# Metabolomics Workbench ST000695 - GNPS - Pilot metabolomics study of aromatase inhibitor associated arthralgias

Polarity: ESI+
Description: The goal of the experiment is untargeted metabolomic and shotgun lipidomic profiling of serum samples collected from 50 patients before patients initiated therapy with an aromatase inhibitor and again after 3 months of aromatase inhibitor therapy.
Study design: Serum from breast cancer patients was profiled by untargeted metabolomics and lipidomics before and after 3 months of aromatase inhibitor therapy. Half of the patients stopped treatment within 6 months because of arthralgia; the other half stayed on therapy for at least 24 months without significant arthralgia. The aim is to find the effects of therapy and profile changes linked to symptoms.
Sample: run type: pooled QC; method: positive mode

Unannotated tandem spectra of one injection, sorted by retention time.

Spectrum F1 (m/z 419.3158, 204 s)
m/z 116.9709 1194 | 149.0235 9999 | 195.0384 1157 | 293.1747 1891 | 298.9737 2386 | 314.9846 1470 | 358.9313 2093 | 383.2470 2162 | 402.2182 1660 | 419.3195 5841.

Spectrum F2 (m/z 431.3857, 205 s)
m/z 116.9698 575 | 195.0348 3249 | 211.1671 519 | 228.1958 1328 | 237.0831 4699 | 244.1899 1546 | 244.2494 1139 | 386.3213 456 | 413.3499 471 | 431.3827 9999.

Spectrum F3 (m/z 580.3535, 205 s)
m/z 116.9675 835 | 184.0737 376 | 195.0365 9999 | 355.0595 227 | 506.3655 226 | 524.3718 942 | 544.4812 393 | 562.4670 228 | 580.3542 2286.

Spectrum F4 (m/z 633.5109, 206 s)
m/z 59.0630 1849 | 349.2398 1232 | 498.1652 1693 | 516.2969 899 | 573.1570 947 | 615.3908 736 | 616.1647 737 | 616.1945 1227 | 616.3452 982 | 633.5093 9999.

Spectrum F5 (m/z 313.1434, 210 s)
m/z 91.0563 8778 | 118.0946 306 | 149.0209 9999 | 196.0388 1183 | 205.0859 3574 | 239.0754 1743 | 255.1985 1800 | 296.1958 8485 | 296.2222 970.

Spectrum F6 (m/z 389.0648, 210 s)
m/z 116.9688 2600 | 134.9793 311 | 152.9890 220 | 195.0362 9999 | 371.0532 2580 | 389.0622 1084.

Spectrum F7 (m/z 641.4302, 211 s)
m/z 219.1745 9999 | 447.4069 256 | 624.3918 907.

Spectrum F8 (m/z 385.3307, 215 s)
m/z 59.0638 3437 | 143.0322 992 | 192.1833 985 | 324.3224 3946 | 350.3394 1552 | 367.3313 1589 | 368.2625 2729 | 368.3309 1137 | 368.3652 9999 | 368.3914 3125.

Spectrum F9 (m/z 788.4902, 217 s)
m/z 59.0637 1010 | 184.0732 1654 | 728.3601 258 | 728.4001 344 | 753.0940 175 | 753.1850 699 | 770.5255 354 | 771.3229 265 | 786.0310 268 | 788.4916 9999.

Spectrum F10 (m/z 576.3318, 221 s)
m/z 119.0853 2397 | 133.0636 589 | 279.2342 845 | 397.1973 1158 | 496.4288 532 | 531.2722 9999 | 541.4598 926 | 559.2919 1019 | 559.4714 2780 | 576.3319 6533.

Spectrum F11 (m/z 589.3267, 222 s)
m/z 59.0629 1723 | 133.0725 116 | 227.1325 101 | 315.1784 80 | 477.9950 147 | 478.0534 98 | 554.4183 106 | 571.4045 268 | 572.3445 80 | 589.3253 9999.

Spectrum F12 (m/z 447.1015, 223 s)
m/z 59.0605 2409 | 195.0355 6479 | 223.0566 2810 | 253.0841 6982 | 325.0020 3391 | 341.0135 3474 | 371.0643 2898 | 428.3629 5449 | 429.0881 9999 | 429.1110 1559.

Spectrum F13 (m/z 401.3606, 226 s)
m/z 67.0570 977 | 109.1019 8191 | 127.1107 1259 | 239.2406 887 | 289.0638 858 | 289.0763 1183 | 341.0931 875 | 365.3149 731 | 365.3394 4765 | 383.3474 9999.

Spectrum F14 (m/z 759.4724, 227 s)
m/z 184.0728 1835 | 217.1560 889 | 219.1743 5053 | 306.1077 756 | 401.1958 2053 | 468.2121 1011 | 524.2758 4326 | 630.3146 984 | 742.4700 767 | 759.4709 9999.

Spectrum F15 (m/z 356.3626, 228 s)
m/z 59.0624 9999 | 253.1389 915 | 298.3092 596 | 339.2192 635 | 339.3242 2118 | 356.3650 3737.

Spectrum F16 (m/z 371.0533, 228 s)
m/z 59.0629 3552 | 116.9666 3208 | 178.0337 1199 | 195.0363 8803 | 232.9754 914 | 268.9380 655 | 310.9971 2113 | 329.0000 724 | 355.0730 1505 | 371.0539 9999.

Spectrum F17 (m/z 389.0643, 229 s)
m/z 116.9678 2479 | 134.9791 368 | 152.9895 211 | 195.0359 9999 | 371.0532 2158 | 389.0664 903.

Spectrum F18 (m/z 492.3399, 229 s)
m/z 195.0351 7885 | 251.0488 1063 | 307.1108 1743 | 363.1744 5620 | 419.2387 3117 | 429.1032 1477 | 457.3375 2602 | 475.2934 5019 | 475.3182 2247 | 492.3388 9999.

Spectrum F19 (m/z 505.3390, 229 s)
m/z 59.0623 9999 | 133.0937 2194 | 177.1049 1899 | 195.0378 5975 | 196.0399 1331 | 379.0647 1852 | 429.3541 7390.

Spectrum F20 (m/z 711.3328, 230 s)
m/z 59.0631 214 | 135.0626 4409 | 197.0797 261 | 463.9925 800 | 537.0220 861 | 538.0191 9999 | 600.0555 2729 | 616.0589 922 | 711.3307 7958.

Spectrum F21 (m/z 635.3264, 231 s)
m/z 163.1121 199 | 219.1712 1031 | 223.0506 380 | 271.2063 472 | 361.1037 280 | 467.1340 824 | 523.1973 1678 | 579.2615 1933 | 579.2878 572 | 635.3255 9999.

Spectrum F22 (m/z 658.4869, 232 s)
m/z 133.0644 297 | 177.0909 2012 | 459.2502 188 | 459.2683 723 | 596.2221 104 | 598.4116 253 | 598.4326 507 | 616.4121 106 | 641.4724 108 | 658.4881 9999.

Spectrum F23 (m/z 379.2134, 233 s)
m/z 149.0237 5703 | 214.9492 5410 | 251.1998 4597 | 256.9626 1691 | 256.9785 1691 | 258.9399 3818 | 308.2292 6479 | 326.2334 9999 | 344.2411 978 | 362.2553 4516.

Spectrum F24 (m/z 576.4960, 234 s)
m/z 173.1278 384 | 209.1567 334 | 279.2320 3247 | 361.3163 312 | 496.4144 798 | 523.4462 785 | 531.2684 833 | 541.4612 1766 | 559.4714 9999 | 576.4923 8383.

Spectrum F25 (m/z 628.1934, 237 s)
m/z 223.0637 2531 | 266.9995 1467 | 281.0514 1753 | 297.0828 882 | 341.0186 1614 | 355.0707 9379 | 371.1022 9999 | 429.0895 1579 | 445.1209 2898 | 628.1956 4812.

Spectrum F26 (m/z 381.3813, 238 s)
m/z 195.0307 2545 | 216.9332 895 | 240.9841 1415 | 276.9883 3033 | 278.9672 3043 | 381.3778 9999.

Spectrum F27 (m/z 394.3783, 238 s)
m/z 59.0633 9999 | 148.8863 409 | 150.0259 273 | 195.1240 1147 | 232.9787 980 | 293.0156 382 | 377.2988 325 | 377.3452 651 | 394.3802 3642.

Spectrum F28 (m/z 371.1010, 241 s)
m/z 59.0635 2573 | 73.0482 1546 | 116.9691 2446 | 129.0514 1062 | 195.0365 5097 | 250.9602 1338 | 266.9973 5097 | 268.2679 987 | 281.0551 2578 | 355.0712 9999.

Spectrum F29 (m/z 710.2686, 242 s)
m/z 100.1122 1379 | 135.0613 3657 | 197.0798 1720 | 525.0115 1412 | 537.0143 9999 | 599.0363 4904 | 615.0715 4245 | 650.1187 496 | 675.0895 843 | 710.2734 5707.

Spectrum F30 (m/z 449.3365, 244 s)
m/z 59.0631 7328 | 113.0972 156 | 116.9692 198 | 195.0355 486 | 255.0024 497 | 414.3367 746 | 417.3285 150 | 431.3460 228 | 431.3991 171 | 449.3404 9999.

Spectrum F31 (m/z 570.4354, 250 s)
m/z 133.0651 452 | 177.0913 5493 | 255.2333 226 | 371.2057 1243 | 428.9724 147 | 489.4675 1062 | 517.4629 1357 | 535.4673 874 | 553.4780 1282 | 570.4371 9999.

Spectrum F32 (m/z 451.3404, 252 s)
m/z 59.0637 9999 | 59.0735 1582 | 60.0633 2302 | 60.0829 511 | 390.9586 1739 | 434.2093 1376 | 434.2220 2751 | 451.3453 8681.

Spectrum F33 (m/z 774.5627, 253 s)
m/z 184.0721 1805 | 756.5476 9999 | 774.5553 2632.

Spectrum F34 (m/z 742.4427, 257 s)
m/z 219.1750 1211 | 263.1031 318 | 306.1057 242 | 306.1186 212 | 524.2790 1556 | 524.3017 158 | 619.4056 258 | 682.3810 271 | 725.5284 186 | 742.4478 9999.

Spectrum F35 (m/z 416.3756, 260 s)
m/z 129.0561 902 | 199.0701 572 | 255.1982 648 | 299.1654 1081 | 319.2935 543 | 381.3153 825 | 381.3393 594 | 399.2509 5400 | 399.3326 6415 | 416.3701 9999.

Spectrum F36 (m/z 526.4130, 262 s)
m/z 133.0640 627 | 133.0843 482 | 177.0912 6371 | 283.0433 239 | 327.1844 1828 | 327.2044 340 | 402.9816 302 | 473.4434 254 | 509.3946 830 | 526.4093 9999.

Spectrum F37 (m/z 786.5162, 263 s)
m/z 59.0620 577 | 184.0734 1110 | 307.1736 74 | 726.4847 76 | 741.4537 77 | 751.2740 97 | 768.5363 280 | 768.5632 447 | 769.5691 79 | 786.5165 9999.

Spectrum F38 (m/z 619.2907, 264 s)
m/z 117.0089 391 | 195.0364 443 | 436.8774 206 | 533.2118 910 | 559.0695 466 | 563.2156 78 | 563.2473 1247 | 589.2947 1409 | 589.3187 532 | 619.2938 9999.

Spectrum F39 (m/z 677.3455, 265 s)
m/z 59.0629 1561 | 184.0786 447 | 337.2077 363 | 616.1846 545 | 616.9714 164 | 617.1816 4362 | 617.2017 327 | 617.4097 164 | 617.4517 1637 | 677.3455 9999.

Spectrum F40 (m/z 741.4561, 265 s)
m/z 59.0663 106 | 217.1602 204 | 219.1763 1001 | 219.1890 455 | 305.1155 161 | 523.2893 422 | 523.3167 316 | 681.3533 120 | 685.3931 121 | 741.4590 9999.

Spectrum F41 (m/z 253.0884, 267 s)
m/z 59.0625 3798 | 116.9679 5815 | 134.9791 498 | 152.9902 241 | 195.0354 9999 | 253.0878 1291.

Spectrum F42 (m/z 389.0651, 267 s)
m/z 116.9679 2683 | 134.9781 391 | 195.0358 9999 | 371.0545 2153 | 389.0658 801.

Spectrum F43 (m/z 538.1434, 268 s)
m/z 207.0323 2988 | 223.0637 9999 | 225.0426 1296 | 281.0516 7201 | 297.0823 1018 | 299.0622 2873 | 415.0383 334 | 503.1051 776 | 521.1170 3623 | 538.1445 2629.

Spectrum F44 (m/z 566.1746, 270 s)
m/z 159.1155 173 | 177.1247 182 | 195.0324 861 | 371.0594 1100 | 372.0605 2710 | 373.0871 529 | 513.4279 776 | 566.1712 9999.

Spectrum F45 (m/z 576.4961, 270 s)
m/z 95.0863 301 | 137.1346 300 | 279.2314 3503 | 319.2725 273 | 453.3649 297 | 523.4484 806 | 523.4709 654 | 541.4614 2265 | 559.4723 9999 | 576.4910 5434.

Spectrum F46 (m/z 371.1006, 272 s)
m/z 59.0631 7157 | 116.9673 5563 | 184.8529 2646 | 195.0391 9999 | 266.9973 4372 | 268.2634 3530 | 311.0110 2207 | 326.3360 3077 | 329.0014 2584 | 355.0726 5304.

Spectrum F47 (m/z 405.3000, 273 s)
m/z 71.0880 1915 | 85.1021 1800 | 127.1465 1155 | 149.0237 9999 | 149.0406 1484 | 195.0325 1743 | 261.1542 2068 | 275.1672 1858 | 387.2556 1008 | 405.3049 9984.

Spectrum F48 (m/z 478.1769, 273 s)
m/z 207.0308 908 | 221.0843 1339 | 223.0598 1930 | 266.9948 1930 | 281.0499 6083 | 297.0823 3283 | 299.0671 1152 | 355.0710 6674 | 371.1026 9999 | 478.1781 2734.

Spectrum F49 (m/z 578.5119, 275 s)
m/z 263.2414 452 | 279.2262 349 | 360.3217 774 | 449.3595 517 | 458.2807 703 | 518.3152 1665 | 543.4605 1299 | 543.4945 626 | 561.4892 9999 | 578.5086 2705.

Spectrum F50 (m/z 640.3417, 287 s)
m/z 336.1801 390 | 454.1253 428 | 455.1277 650 | 510.1878 1590 | 511.1903 2754 | 566.2502 810 | 567.2532 2671 | 622.3127 872 | 623.3138 9999 | 640.3409 1485.

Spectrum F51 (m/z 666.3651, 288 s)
m/z 335.1781 207 | 433.1519 226 | 453.1191 245 | 509.1849 1120 | 565.2465 802 | 621.3083 9999 | 666.3660 9564.

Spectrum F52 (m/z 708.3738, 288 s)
m/z 88.0767 801 | 358.0673 535 | 373.0970 314 | 374.0992 403 | 375.0984 425 | 433.0860 334 | 448.1172 274 | 621.3104 1490 | 673.1845 277 | 708.3780 9999.

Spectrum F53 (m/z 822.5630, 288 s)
m/z 184.0725 2419 | 804.5472 9999 | 822.5572 8881.

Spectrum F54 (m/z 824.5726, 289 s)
m/z 184.0731 2246 | 621.3089 352 | 704.3005 458 | 722.3159 368 | 806.5638 9999 | 824.5701 8578.

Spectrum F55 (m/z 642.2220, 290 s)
m/z 455.1307 273 | 456.1291 299 | 457.1312 259 | 511.1966 558 | 512.1935 1245 | 513.1976 1157 | 568.2590 695 | 569.2595 1186 | 624.3154 1368 | 625.3224 9999.

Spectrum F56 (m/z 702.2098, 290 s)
m/z 223.0635 2192 | 281.0513 2369 | 297.0824 1387 | 341.0182 3713 | 355.0709 9535 | 371.1018 8793 | 429.0889 6513 | 445.1208 6064 | 667.1749 2014 | 702.2128 9999.

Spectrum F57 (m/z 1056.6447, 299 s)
m/z 419.3153 585 | 509.1823 401 | 565.2435 710 | 621.3085 9999 | 638.3337 3581 | 1056.6398 1509.

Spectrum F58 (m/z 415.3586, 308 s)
m/z 151.0760 4680 | 177.0941 1749 | 191.1064 1955 | 205.1214 868 | 295.1913 961 | 341.3057 3648 | 355.3793 1070 | 359.3183 1444 | 387.3257 856 | 415.3556 9999.

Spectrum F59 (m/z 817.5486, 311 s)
m/z 163.1130 528 | 219.1741 1340 | 470.2287 604 | 526.2864 516 | 576.2667 1089 | 632.3320 1952 | 688.3913 5551 | 744.4525 1833 | 800.5172 1105 | 817.5441 9999.

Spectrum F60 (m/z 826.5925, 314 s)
m/z 184.0731 1691 | 767.5120 324 | 808.5794 9999 | 826.5906 7026.

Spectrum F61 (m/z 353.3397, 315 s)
m/z 69.0721 1135 | 146.8725 848 | 148.8881 1233 | 232.9794 4118 | 232.9908 2798 | 250.9932 3501 | 293.0025 4523 | 311.0063 1919 | 336.3330 856 | 353.3411 9999.

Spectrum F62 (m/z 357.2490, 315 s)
m/z 118.9219 391 | 148.8974 499 | 162.9462 1660 | 180.9659 550 | 217.0131 603 | 222.0200 457 | 264.2831 1662 | 340.3545 4880 | 348.2454 2741 | 357.2483 9999.

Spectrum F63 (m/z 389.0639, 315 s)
m/z 116.9683 2446 | 134.9783 360 | 195.0364 9999 | 371.0550 1935 | 389.0670 458.

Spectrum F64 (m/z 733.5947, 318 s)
m/z 184.0731 3176 | 675.5423 9999 | 733.5853 4423.

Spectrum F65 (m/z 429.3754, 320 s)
m/z 59.0620 961 | 137.0968 456 | 165.0911 9999 | 179.1073 837 | 195.0359 794 | 205.1207 1315 | 341.0075 300 | 371.0459 313 | 383.3305 763 | 429.3729 9511.

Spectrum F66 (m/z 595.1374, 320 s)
m/z 195.0307 958 | 207.0368 2303 | 281.0519 9457 | 297.0807 4729 | 297.0992 2627 | 299.0621 3296 | 355.0703 5170 | 373.0822 1766 | 401.1799 1527 | 401.1983 9999.

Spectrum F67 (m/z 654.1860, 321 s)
m/z 59.0628 3857 | 286.2604 102 | 355.0787 228 | 525.1883 416 | 581.2280 1069 | 581.2512 1166 | 636.3605 457 | 637.2924 4069 | 637.3126 2746 | 654.1866 9999.

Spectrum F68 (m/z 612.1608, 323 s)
m/z 207.0318 999 | 223.0632 3227 | 281.0518 8871 | 297.0825 6425 | 299.0625 2834 | 355.0706 9999 | 371.1005 771 | 373.0800 956 | 595.1362 2800 | 612.1630 8627.

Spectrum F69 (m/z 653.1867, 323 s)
m/z 59.0625 3979 | 281.0406 1203 | 585.1933 868 | 653.1903 9999.

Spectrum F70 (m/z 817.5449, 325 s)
m/z 217.1597 1175 | 219.1745 6684 | 346.1768 1515 | 564.3411 5488 | 632.3332 1520 | 688.3945 1942 | 720.5339 503 | 744.4615 1551 | 782.5099 2467 | 817.5419 9999.

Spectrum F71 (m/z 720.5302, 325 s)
m/z 184.0737 503 | 280.2648 140 | 415.1845 115 | 461.7920 180 | 500.4823 659 | 518.4935 488 | 621.3488 4116 | 680.4168 239 | 690.9952 784 | 720.5366 9999.

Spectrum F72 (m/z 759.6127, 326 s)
m/z 184.0733 2700 | 701.5593 9999.

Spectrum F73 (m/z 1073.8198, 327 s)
m/z 540.4775 813 | 664.4679 1431 | 701.5610 255 | 723.5436 9999 | 724.5399 634 | 1073.8149 5214.

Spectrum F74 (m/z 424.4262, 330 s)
m/z 59.0624 9999 | 149.0232 207 | 230.2464 446 | 239.1506 898 | 364.2548 251 | 407.3344 865 | 407.3813 286 | 424.4258 4033.

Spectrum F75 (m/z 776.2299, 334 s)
m/z 281.0513 3684 | 297.0826 1647 | 341.0181 3261 | 355.0700 8456 | 371.1013 9999 | 429.0882 5522 | 445.1200 5761 | 503.1068 3818 | 741.1945 3730 | 776.2287 8236.

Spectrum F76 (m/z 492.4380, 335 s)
m/z 251.0513 3161 | 289.1938 1095 | 307.1053 4126 | 363.1720 7133 | 419.2245 2429 | 419.2478 1055 | 429.3666 8310 | 447.3417 1633 | 475.2947 6493 | 492.4414 9999.

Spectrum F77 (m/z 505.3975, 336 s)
m/z 59.0637 6415 | 505.4026 9999.

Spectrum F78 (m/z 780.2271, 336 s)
m/z 184.0734 2055 | 356.0692 647 | 357.0677 1492 | 371.1014 606 | 373.0989 1614 | 375.0977 587 | 431.0873 623 | 447.1191 804 | 745.1907 1446 | 780.2271 9999.

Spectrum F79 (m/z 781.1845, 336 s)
m/z 184.0729 9999 | 356.0724 1550 | 357.0663 2897 | 358.0680 3169 | 372.1002 1931 | 373.0980 2928 | 374.1009 2611 | 447.1176 1709 | 448.1189 2105 | 746.1855 4571.

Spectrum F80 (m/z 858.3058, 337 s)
m/z 100.1131 1692 | 184.0738 374 | 209.0746 310 | 534.9673 283 | 596.9801 1235 | 612.9930 303 | 673.0627 517 | 685.0522 2199 | 796.5248 346 | 858.3068 9999.

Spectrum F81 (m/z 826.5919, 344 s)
m/z 184.0735 1780 | 643.4675 492 | 767.4587 471 | 808.5834 8715 | 826.5910 9999.

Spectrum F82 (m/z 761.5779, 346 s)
m/z 184.0722 1421 | 185.0746 358 | 505.3421 66 | 620.5203 73 | 693.4533 308 | 703.5582 465 | 703.5869 77 | 706.8551 233 | 761.5836 9999.

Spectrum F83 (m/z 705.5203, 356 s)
m/z 125.0009 201 | 184.0746 9999 | 185.0773 3356 | 186.0787 1323 | 687.5720 492 | 703.3193 202.

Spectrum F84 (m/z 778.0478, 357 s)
m/z 184.0713 4173 | 185.0714 2030 | 595.4753 2275 | 703.6104 1483 | 719.4584 2000 | 725.5580 3013 | 756.5154 1539 | 756.5598 9999 | 757.5635 8909 | 758.5548 4365.

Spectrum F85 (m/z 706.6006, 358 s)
m/z 184.0733 9999 | 185.0763 4300 | 186.0774 3558 | 187.0807 513 | 688.5628 400.

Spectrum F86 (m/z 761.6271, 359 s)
m/z 184.0730 2411 | 703.5723 9999 | 761.6229 1184.

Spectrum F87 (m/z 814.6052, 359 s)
m/z 184.0730 1229 | 756.5527 9999 | 814.6052 1882.

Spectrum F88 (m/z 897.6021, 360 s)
m/z 184.0735 1700 | 703.5732 9999 | 897.6035 1841.

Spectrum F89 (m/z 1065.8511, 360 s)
m/z 184.0705 1411 | 666.4769 1329 | 703.5741 9999 | 704.5770 1589 | 725.5592 6205 | 1065.8425 4199.

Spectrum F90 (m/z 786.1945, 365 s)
m/z 184.0727 9999 | 185.0766 3531 | 186.0774 2810 | 187.0808 408 | 355.0700 1384 | 725.5598 1110 | 726.5604 356 | 751.2271 4227 | 769.2345 959 | 783.0543 377.

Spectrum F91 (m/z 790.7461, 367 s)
m/z 184.0733 1528 | 369.3512 9999 | 404.3875 3457 | 607.4700 602 | 649.5182 482 | 731.4608 463 | 780.5475 288 | 782.5754 475 | 783.5711 365 | 790.7419 362.

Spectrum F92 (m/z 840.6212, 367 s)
m/z 184.0737 1072 | 782.5679 9999 | 840.6177 2160.

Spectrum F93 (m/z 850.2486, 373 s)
m/z 281.0514 2462 | 297.0827 1127 | 341.0182 2629 | 355.0698 9999 | 371.1011 9120 | 429.0885 4802 | 445.1198 5820 | 503.1067 1721 | 815.2128 4238 | 850.2472 9013.

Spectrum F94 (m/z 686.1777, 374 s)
m/z 223.0644 1159 | 266.9981 498 | 281.0520 1789 | 297.0835 920 | 299.0653 436 | 341.0195 426 | 355.0706 4987 | 371.1023 3320 | 429.0897 1180 | 686.1784 9999.

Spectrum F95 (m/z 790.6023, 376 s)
m/z 184.0727 3227 | 369.3521 499 | 649.5127 484 | 732.5504 9999 | 756.5526 600 | 757.5534 365 | 782.5642 415.

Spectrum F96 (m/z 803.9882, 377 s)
m/z 184.0733 5825 | 185.0760 498 | 782.5662 9306 | 783.5700 9999 | 784.5704 3484.

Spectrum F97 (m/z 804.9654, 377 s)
m/z 184.0729 6609 | 185.0768 971 | 621.4795 3994 | 745.4727 3869 | 758.5717 296 | 782.5659 6787 | 783.5723 9999 | 784.5690 8125 | 785.5744 2888 | 786.5863 691.

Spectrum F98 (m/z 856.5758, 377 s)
m/z 184.0725 1369 | 357.0733 235 | 373.0906 161 | 374.1090 172 | 449.1205 142 | 645.4785 132 | 783.5803 291 | 796.5002 252 | 821.1887 202 | 856.5850 9999.

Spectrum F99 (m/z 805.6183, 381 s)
m/z 184.0729 7725 | 621.4825 1806 | 622.4867 8901 | 745.4802 1061 | 746.4805 9999 | 758.5699 897 | 760.5783 1782 | 782.5672 3501 | 783.5723 1801 | 784.5695 1443.

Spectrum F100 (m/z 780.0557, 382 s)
m/z 184.0734 5346 | 185.0758 685 | 758.5677 6484 | 759.5711 9999 | 760.5728 4477.

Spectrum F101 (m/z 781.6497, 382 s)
m/z 184.0730 9999 | 576.5106 1176 | 597.4816 1280 | 598.4855 3853 | 621.4836 830 | 721.4676 886 | 722.4793 5031 | 758.5632 4708 | 760.5756 908 | 761.5712 956.

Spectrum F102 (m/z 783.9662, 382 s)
m/z 86.0976 286 | 125.0000 564 | 184.0726 9999 | 185.0759 3071 | 781.0538 713.

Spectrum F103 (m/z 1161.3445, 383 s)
m/z 184.0728 854 | 758.5656 8393 | 759.5658 947 | 780.5507 655 | 781.5533 662 | 782.5645 9999 | 783.5671 684 | 805.5515 305 | 806.5668 1815 | 1161.3440 770.

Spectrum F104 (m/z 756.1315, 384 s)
m/z 86.0960 436 | 184.0733 9999 | 734.5649 273.

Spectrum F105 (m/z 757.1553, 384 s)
m/z 125.0041 423 | 184.0731 9999 | 185.0814 857.

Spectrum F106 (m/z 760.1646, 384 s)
m/z 86.0980 271 | 125.0002 546 | 184.0730 9999 | 185.0763 2845 | 186.0777 281 | 757.1316 298.

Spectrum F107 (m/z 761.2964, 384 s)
m/z 124.9999 362 | 184.0735 9999 | 185.0766 3162 | 186.0779 1743.

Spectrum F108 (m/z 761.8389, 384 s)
m/z 124.9996 353 | 184.0734 9999 | 185.0764 4776 | 186.0778 3575 | 187.0807 475 | 759.1348 523.

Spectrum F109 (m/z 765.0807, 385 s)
m/z 184.0720 1233 | 185.0721 209 | 253.2610 244 | 340.2872 248 | 354.2833 223 | 579.5314 6984 | 580.5383 1292 | 623.4998 9999 | 624.5038 2965 | 758.5794 264.

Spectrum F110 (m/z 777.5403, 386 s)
m/z 184.0736 573 | 478.3274 904 | 502.3290 1177 | 575.5022 472 | 649.4217 488 | 737.4424 357 | 758.5692 1157 | 759.5756 425 | 760.5706 402 | 777.5426 9999.

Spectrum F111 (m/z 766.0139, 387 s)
m/z 184.0722 5447 | 579.5320 2131 | 580.5348 9999 | 581.5358 1368 | 624.5023 9888 | 625.5198 2831 | 732.5475 2573 | 756.5524 2197 | 758.5772 1529 | 759.5655 950.

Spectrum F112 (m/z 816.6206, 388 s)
m/z 184.0730 1376 | 758.5665 9999 | 816.6144 1821.

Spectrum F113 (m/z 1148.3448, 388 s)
m/z 184.0725 952 | 721.4759 1012 | 746.5671 562 | 758.5667 9569 | 759.5689 1110 | 780.5461 9999 | 781.5444 386 | 782.5619 435 | 784.5817 342 | 1148.3309 4045.

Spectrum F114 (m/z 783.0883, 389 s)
m/z 86.0976 207 | 125.0000 364 | 184.0733 9999 | 185.0763 292.

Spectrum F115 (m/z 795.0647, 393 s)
m/z 184.0721 6674 | 758.5635 2624 | 759.5665 2171 | 780.5472 2895 | 782.5620 2666 | 784.5834 5561 | 785.5864 9208 | 786.5877 9999 | 787.5883 5991 | 795.0638 2029.

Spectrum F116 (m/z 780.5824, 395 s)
m/z 184.0737 4555 | 185.0764 268 | 597.4854 589 | 721.4744 869 | 758.5692 9999 | 759.5729 7958 | 760.5743 291.

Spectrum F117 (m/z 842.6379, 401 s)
m/z 184.0733 1088 | 784.5823 9999 | 842.6362 1460.

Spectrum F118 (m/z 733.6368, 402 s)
m/z 184.0732 9999 | 185.0761 2994 | 186.0774 1153 | 715.5984 400 | 731.2529 212.
